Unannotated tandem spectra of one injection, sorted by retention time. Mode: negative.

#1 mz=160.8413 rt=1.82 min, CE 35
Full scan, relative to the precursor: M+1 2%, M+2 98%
**++++ [>70%]** 160.8412
**+ [<10%]** 60.0896, 62.0143, 62.0428, 77.9313, 81.0933, 131.1319, 134.1436

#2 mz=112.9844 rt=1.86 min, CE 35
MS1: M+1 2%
**++++ [>70%]** 68.9944
**+ [<10%]** 112.9844

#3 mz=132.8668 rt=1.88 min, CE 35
**++++ [>70%]** 132.8667

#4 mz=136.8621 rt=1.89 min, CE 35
**++++ [>70%]** 136.8618
**+ [<10%]** 92.9187

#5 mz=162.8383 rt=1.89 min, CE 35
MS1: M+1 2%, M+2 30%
**++++ [>70%]** 162.8382
**++ [10-30%]** 118.9914
**+ [<10%]** 62.0082, 91.8753, 94.0245, 104.1016, 112.9887, 113.8952, 120.0141, 146.8289

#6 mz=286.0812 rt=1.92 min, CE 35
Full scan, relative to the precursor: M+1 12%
**++++ [>70%]** 68.9944, 112.9844
**+ [<10%]** 53.8972, 53.9197, 71.8777, 91.8752, 106.0697, 127.1337, 233.9791, 247.9509

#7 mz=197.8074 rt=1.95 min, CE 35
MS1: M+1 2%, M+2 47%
**++++ [>70%]** 162.8383
**+++ [30-70%]** 160.8412, 197.8074
**+ [<10%]** 163.8387

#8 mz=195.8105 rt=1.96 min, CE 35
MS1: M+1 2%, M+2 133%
**++++ [>70%]** 160.8412
**+++ [30-70%]** 195.8103
**+ [<10%]** 158.8457, 161.8415

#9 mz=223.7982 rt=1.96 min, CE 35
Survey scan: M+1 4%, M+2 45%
**++++ [>70%]** 123.9009, 125.8987
**+++ [30-70%]** 223.7979
**+ [<10%]** 91.8764, 126.9037, 134.8642, 186.1030

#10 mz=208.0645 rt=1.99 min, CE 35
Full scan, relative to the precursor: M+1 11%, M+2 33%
**++++ [>70%]** 172.0872
**++ [10-30%]** 156.0556
**+ [<10%]** 118.9914, 159.8592, 162.8382, 173.0907

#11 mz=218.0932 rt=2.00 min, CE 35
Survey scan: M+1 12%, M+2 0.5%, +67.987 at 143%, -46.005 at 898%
**++++ [>70%]** 172.0872
**+++ [30-70%]** 156.0559
**+ [<10%]** 160.8412, 173.0905

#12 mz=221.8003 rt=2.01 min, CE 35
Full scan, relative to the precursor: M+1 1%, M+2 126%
**++++ [>70%]** 123.9009
**++ [10-30%]** 221.8002
**+ [<10%]** 186.1028

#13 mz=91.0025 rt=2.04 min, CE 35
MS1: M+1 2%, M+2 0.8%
**++++ [>70%]** 87.7289
**+++ [30-70%]** 83.1017, 87.7259
**++ [10-30%]** 51.4015, 56.2247

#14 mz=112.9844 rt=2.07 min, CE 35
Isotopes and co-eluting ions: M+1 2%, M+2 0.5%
**++++ [>70%]** 68.9944
**+ [<10%]** 112.9844

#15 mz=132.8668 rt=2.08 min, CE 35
**++++ [>70%]** 132.8667

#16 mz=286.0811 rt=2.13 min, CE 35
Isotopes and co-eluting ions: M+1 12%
**++++ [>70%]** 68.9944, 112.9844

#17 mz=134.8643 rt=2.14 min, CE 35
**++++ [>70%]** 134.8642

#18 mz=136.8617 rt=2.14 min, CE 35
**++++ [>70%]** 136.8618

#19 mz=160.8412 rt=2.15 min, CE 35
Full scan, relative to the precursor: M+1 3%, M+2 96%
**++++ [>70%]** 160.8412
**+ [<10%]** 55.0595, 61.0359, 68.9944, 78.0887, 94.1186, 107.9683

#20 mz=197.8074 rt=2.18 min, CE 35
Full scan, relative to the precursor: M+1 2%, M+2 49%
**++++ [>70%]** 162.8382
**+++ [30-70%]** 160.8412, 197.8074

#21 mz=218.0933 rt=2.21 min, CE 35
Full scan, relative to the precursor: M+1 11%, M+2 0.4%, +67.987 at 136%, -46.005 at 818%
**++++ [>70%]** 172.0872
**++ [10-30%]** 156.0558
**+ [<10%]** 52.0554, 55.0237, 55.0319, 87.0165, 91.8765, 93.9589, 139.9501, 158.9463, 158.9712, 173.0907, 197.2486

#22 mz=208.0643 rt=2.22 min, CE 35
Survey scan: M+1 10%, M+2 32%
**++++ [>70%]** 172.0872
**++ [10-30%]** 118.9914, 156.0556
**+ [<10%]** 62.0535, 69.8843, 91.8744, 91.8768, 110.0652, 121.0024, 121.9838, 131.0527, 146.1450, 162.9815, 173.0905

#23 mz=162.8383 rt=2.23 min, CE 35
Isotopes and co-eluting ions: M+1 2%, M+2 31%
**++++ [>70%]** 118.9914
**++ [10-30%]** 162.8380
**+ [<10%]** 114.1509

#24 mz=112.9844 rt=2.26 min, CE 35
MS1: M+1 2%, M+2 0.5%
**++++ [>70%]** 68.9944
**+ [<10%]** 112.9844

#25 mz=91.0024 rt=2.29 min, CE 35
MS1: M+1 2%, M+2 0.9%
**++++ [>70%]** 87.7259
**+++ [30-70%]** 54.3325, 54.9835, 56.6467, 62.1309, 66.1068, 68.0401, 73.5203, 75.3347, 80.7368, 82.7157, 87.7204, 88.3469

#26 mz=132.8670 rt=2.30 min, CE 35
**++++ [>70%]** 132.8668
**+ [<10%]** 57.9462, 69.0631, 69.0900, 85.0934, 118.0585

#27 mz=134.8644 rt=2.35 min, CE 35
**++++ [>70%]** 134.8642

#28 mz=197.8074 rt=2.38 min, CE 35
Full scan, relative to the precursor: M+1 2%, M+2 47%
**++++ [>70%]** 162.8382, 197.8073
**+++ [30-70%]** 160.8412

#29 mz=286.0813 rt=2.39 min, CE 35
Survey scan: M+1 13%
**++++ [>70%]** 112.9844
**+++ [30-70%]** 68.9944
**+ [<10%]** 69.9866, 91.8743, 91.8768, 119.0394, 157.8409, 158.9408, 196.2043

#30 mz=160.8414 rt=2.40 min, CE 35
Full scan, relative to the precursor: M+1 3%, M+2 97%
**++++ [>70%]** 160.8412
**++ [10-30%]** 53.0053, 81.1075, 96.9484, 141.8697

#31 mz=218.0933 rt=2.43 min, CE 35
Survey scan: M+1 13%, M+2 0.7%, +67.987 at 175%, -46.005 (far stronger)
**++++ [>70%]** 172.0872
**++ [10-30%]** 156.0559
**+ [<10%]** 62.0325, 62.0555, 62.0686, 91.8773, 94.0078, 94.0274, 110.1302, 137.1438, 160.8416, 173.0907

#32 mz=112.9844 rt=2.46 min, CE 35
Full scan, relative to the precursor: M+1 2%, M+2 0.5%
**++++ [>70%]** 68.9944
**+ [<10%]** 112.9844

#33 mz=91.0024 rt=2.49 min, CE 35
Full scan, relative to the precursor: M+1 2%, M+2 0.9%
**++++ [>70%]** 87.7241, 87.7313
**+++ [30-70%]** 51.4317, 51.7451, 54.8467, 64.7825, 67.5923, 72.2663, 72.6177, 74.4367, 87.7217

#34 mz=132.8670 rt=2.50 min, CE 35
**++++ [>70%]** 132.8667
**+ [<10%]** 54.9503, 87.7300, 129.8741

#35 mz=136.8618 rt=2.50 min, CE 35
**++++ [>70%]** 136.8618
**+ [<10%]** 70.9670, 73.9734, 80.8709, 81.0577, 114.1308, 131.0225

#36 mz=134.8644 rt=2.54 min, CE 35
**++++ [>70%]** 134.8642
**+ [<10%]** 54.9612, 62.0546, 73.0271, 76.9015, 81.0463, 89.0612, 91.8748, 91.8772, 93.9049, 94.0967

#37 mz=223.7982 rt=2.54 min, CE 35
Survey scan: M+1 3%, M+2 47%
**++++ [>70%]** 123.9010
**+++ [30-70%]** 125.8986, 223.7980
**++ [10-30%]** 59.9358, 91.8757, 94.0419, 168.1716, 188.0683, 196.0281

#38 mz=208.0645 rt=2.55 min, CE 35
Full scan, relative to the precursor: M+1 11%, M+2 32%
**++++ [>70%]** 172.0871
**++ [10-30%]** 118.9914
**+ [<10%]** 55.9830, 62.0651, 101.0017, 126.8424, 156.0558, 159.1808, 173.0907

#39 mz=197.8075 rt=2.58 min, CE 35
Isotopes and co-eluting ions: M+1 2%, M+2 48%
**++++ [>70%]** 162.8382, 197.8073
**+++ [30-70%]** 160.8412
**+ [<10%]** 163.8385

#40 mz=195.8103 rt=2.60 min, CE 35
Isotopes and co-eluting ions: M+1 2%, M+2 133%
**++++ [>70%]** 160.8412
**+++ [30-70%]** 195.8103
**+ [<10%]** 158.8460, 161.8417

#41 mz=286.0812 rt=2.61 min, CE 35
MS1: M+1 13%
**++++ [>70%]** 68.9944, 112.9844

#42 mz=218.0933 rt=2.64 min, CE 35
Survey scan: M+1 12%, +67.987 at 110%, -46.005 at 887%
**++++ [>70%]** 172.0872
**++ [10-30%]** 156.0558
**+ [<10%]** 160.8411, 173.0904

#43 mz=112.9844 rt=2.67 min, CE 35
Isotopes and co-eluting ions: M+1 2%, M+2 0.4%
**++++ [>70%]** 68.9944
**+ [<10%]** 112.9844

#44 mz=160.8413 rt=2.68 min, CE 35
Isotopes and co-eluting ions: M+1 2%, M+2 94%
**++++ [>70%]** 160.8414
**+++ [30-70%]** 54.9621, 55.0446, 62.0502, 91.8765, 93.9776, 95.1297, 99.1051, 148.9177, 158.8677

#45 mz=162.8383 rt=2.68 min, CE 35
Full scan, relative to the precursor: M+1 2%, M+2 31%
**++++ [>70%]** 118.9914
**+++ [30-70%]** 162.8382
**+ [<10%]** 54.8954, 54.9647, 54.9660, 55.0225, 61.9653, 81.0231, 81.0711, 82.9094, 94.0267, 131.0975, 156.9472

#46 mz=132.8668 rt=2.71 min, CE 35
**++++ [>70%]** 132.8667
**+ [<10%]** 62.9725, 81.0376, 91.8751, 93.9502, 113.9183

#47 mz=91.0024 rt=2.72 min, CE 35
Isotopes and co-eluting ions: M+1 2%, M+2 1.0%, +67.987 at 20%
**++++ [>70%]** 87.7301
**+++ [30-70%]** 51.7696, 53.4508, 54.8477, 70.2794, 70.7269

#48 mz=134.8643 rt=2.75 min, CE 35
**++++ [>70%]** 134.8642

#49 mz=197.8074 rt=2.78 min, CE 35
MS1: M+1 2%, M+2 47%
**++++ [>70%]** 162.8383, 197.8074
**+++ [30-70%]** 160.8412
**+ [<10%]** 163.8388

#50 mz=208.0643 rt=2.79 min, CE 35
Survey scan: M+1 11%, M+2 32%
**++++ [>70%]** 172.0872
**++ [10-30%]** 156.0558
**+ [<10%]** 91.8756, 118.9915, 159.8591, 173.0905

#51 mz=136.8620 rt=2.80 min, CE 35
**++++ [>70%]** 136.8618
**+ [<10%]** 54.9198, 94.0063, 113.1073

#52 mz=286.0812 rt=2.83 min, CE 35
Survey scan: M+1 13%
**++++ [>70%]** 112.9844
**+++ [30-70%]** 68.9944

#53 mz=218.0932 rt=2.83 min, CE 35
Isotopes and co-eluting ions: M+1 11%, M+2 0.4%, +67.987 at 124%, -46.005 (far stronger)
**++++ [>70%]** 172.0872
**++ [10-30%]** 156.0558
**+ [<10%]** 91.8768, 160.8413, 173.0906

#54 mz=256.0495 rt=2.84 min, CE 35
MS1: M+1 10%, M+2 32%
**++++ [>70%]** 82.9528
**+ [<10%]** 219.8451

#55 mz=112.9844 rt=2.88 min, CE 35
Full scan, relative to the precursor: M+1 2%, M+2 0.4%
**++++ [>70%]** 68.9944
**+ [<10%]** 112.9844

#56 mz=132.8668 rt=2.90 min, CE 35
**++++ [>70%]** 132.8668

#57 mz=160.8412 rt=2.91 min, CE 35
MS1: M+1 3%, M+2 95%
**++++ [>70%]** 160.8412
**+ [<10%]** 91.8755, 130.9280, 143.8640, 157.8623, 158.9272

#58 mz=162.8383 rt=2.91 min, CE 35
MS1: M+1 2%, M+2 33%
**++++ [>70%]** 118.9915
**++ [10-30%]** 162.8385
**+ [<10%]** 54.9548, 61.9870, 123.0132, 159.0138

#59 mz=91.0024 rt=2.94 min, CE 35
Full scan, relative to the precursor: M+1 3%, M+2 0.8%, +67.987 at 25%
**++++ [>70%]** 60.0304, 61.0794, 62.0465, 67.8865

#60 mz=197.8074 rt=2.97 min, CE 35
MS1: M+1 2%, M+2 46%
**++++ [>70%]** 162.8382
**+++ [30-70%]** 160.8412, 197.8073

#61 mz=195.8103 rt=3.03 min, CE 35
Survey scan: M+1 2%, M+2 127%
**++++ [>70%]** 160.8412
**+++ [30-70%]** 195.8103
**+ [<10%]** 158.8460

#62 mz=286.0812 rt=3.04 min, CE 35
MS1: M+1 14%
**++++ [>70%]** 68.9944, 112.9844

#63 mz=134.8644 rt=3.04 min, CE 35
**++++ [>70%]** 134.8642
**+ [<10%]** 61.9870

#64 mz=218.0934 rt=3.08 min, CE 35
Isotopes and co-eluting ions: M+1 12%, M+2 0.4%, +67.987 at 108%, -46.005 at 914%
**++++ [>70%]** 172.0872
**++ [10-30%]** 156.0558
**+ [<10%]** 160.8411, 173.0905

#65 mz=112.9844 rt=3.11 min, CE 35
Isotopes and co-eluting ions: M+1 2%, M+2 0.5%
**++++ [>70%]** 68.9944
**+ [<10%]** 112.9844

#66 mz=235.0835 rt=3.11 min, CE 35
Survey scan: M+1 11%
**++++ [>70%]** 61.9870
**+ [<10%]** 91.8758, 93.9823, 176.1221, 194.0022, 196.1674, 198.7966

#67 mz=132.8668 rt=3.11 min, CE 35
**++++ [>70%]** 132.8667
**+ [<10%]** 62.0525, 110.0362, 110.0792

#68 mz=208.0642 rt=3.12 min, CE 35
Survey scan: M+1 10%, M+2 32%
**++++ [>70%]** 172.0872
**++ [10-30%]** 156.0560
**+ [<10%]** 94.1191, 118.9915, 157.8619, 159.8590, 162.8381, 173.0905

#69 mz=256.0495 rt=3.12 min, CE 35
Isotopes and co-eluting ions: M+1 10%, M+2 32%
**++++ [>70%]** 82.9528
**+ [<10%]** 219.8452

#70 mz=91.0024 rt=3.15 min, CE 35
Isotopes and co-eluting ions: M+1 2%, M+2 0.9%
**++++ [>70%]** 87.7317
**+++ [30-70%]** 53.9171, 54.3420, 54.5746, 61.9494, 70.5581, 71.1077, 75.4137, 78.3717, 87.7272, 87.7293, 87.7367, 88.1623

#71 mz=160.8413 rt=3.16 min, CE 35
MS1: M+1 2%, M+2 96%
**++++ [>70%]** 160.8413
**+ [<10%]** 51.0068, 54.0435, 60.9600, 66.0001, 68.9663, 110.1428, 158.9652, 159.1043

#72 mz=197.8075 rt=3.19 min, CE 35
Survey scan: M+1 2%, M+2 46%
**++++ [>70%]** 162.8383
**+++ [30-70%]** 160.8412, 197.8074

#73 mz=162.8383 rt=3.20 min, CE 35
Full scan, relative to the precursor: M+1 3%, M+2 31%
**++++ [>70%]** 118.9915, 162.8383
**+ [<10%]** 55.0193, 62.0560, 62.8870, 64.9033, 91.8755, 110.0445, 139.0993, 159.0966

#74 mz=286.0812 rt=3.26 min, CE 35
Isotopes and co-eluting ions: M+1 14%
**++++ [>70%]** 68.9944, 112.9844
**+ [<10%]** 91.8751

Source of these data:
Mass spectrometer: Thermo Q Exactive Orbitrap
Method: HILIC, negative ion mode
Run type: blank
Data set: Metabolomic analysis of Axon Regeneration in Xenopus laevis Tectum
Accession: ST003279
